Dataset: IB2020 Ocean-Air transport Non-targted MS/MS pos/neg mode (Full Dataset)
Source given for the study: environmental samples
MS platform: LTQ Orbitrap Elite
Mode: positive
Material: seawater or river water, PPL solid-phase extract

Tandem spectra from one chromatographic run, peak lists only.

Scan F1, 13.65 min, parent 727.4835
strong (>30%): 727.4811
weak (<5%): 642.3727

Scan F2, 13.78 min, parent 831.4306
strong (>30%): 555.2195 556.2234 603.2192 831.4271
medium (5-30%): 270.9854 273.1790 321.1794 329.0272 604.2230
weak (<5%): 288.9960

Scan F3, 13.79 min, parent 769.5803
strong (>30%): 769.5725
medium (5-30%): 376.3202 377.3232
weak (<5%): 126.0553 183.0140 278.7791 352.2797 375.8235 406.3562 422.8171 498.7303 510.8669 663.0215 707.1727

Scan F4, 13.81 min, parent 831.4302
strong (>30%): 555.2194 603.2191 831.4272
medium (5-30%): 270.9854 273.1791 321.1792 329.0266 556.2219 604.2219
weak (<5%): 230.9937 288.9948

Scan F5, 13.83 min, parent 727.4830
strong (>30%): 727.4808
weak (<5%): 641.3737

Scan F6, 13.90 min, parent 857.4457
strong (>30%): 555.2189 857.4428
medium (5-30%): 270.9852 329.0272 347.1950 556.2232 629.2347
weak (<5%): 273.1792 288.9952

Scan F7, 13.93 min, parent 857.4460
strong (>30%): 555.2196 857.4424
medium (5-30%): 270.9854 329.0266 347.1952 556.2218 629.2343
weak (<5%): 273.1799 286.9890 581.2349 630.2423

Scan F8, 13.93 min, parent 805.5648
strong (>30%): 285.2424 555.2200 577.2047
medium (5-30%): 148.9256 198.9736 270.9851 282.9796 283.0181 286.2445 300.9891 313.2727 345.0205 549.1946 553.1998

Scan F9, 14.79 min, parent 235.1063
strong (>30%): 151.0387 235.1049
medium (5-30%): 111.0532 179.1063
weak (<5%): 131.9733 147.1168 161.0955 175.0735 175.1112 189.1265 193.1207 207.1000 217.0851 217.1222

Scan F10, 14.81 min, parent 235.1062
strong (>30%): 151.0384 235.1046
medium (5-30%): 111.0531 179.1060
weak (<5%): 113.9631 175.0741 175.1105 189.0897 189.1258 193.1212 207.1005 217.0844 217.1209 217.1584

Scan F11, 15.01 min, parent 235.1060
strong (>30%): 151.0384 235.1049
medium (5-30%): 111.0531 179.1060
weak (<5%): 131.9729 147.1160 161.0951 175.0744 175.1108 189.0899 189.1267 193.0851 217.0845 217.1214

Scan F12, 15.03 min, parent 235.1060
strong (>30%): 151.0385 235.1051
medium (5-30%): 111.0531 179.1061
weak (<5%): 161.0954 175.0746 175.1111 189.0902 189.1272 193.1214 207.1012 217.1218
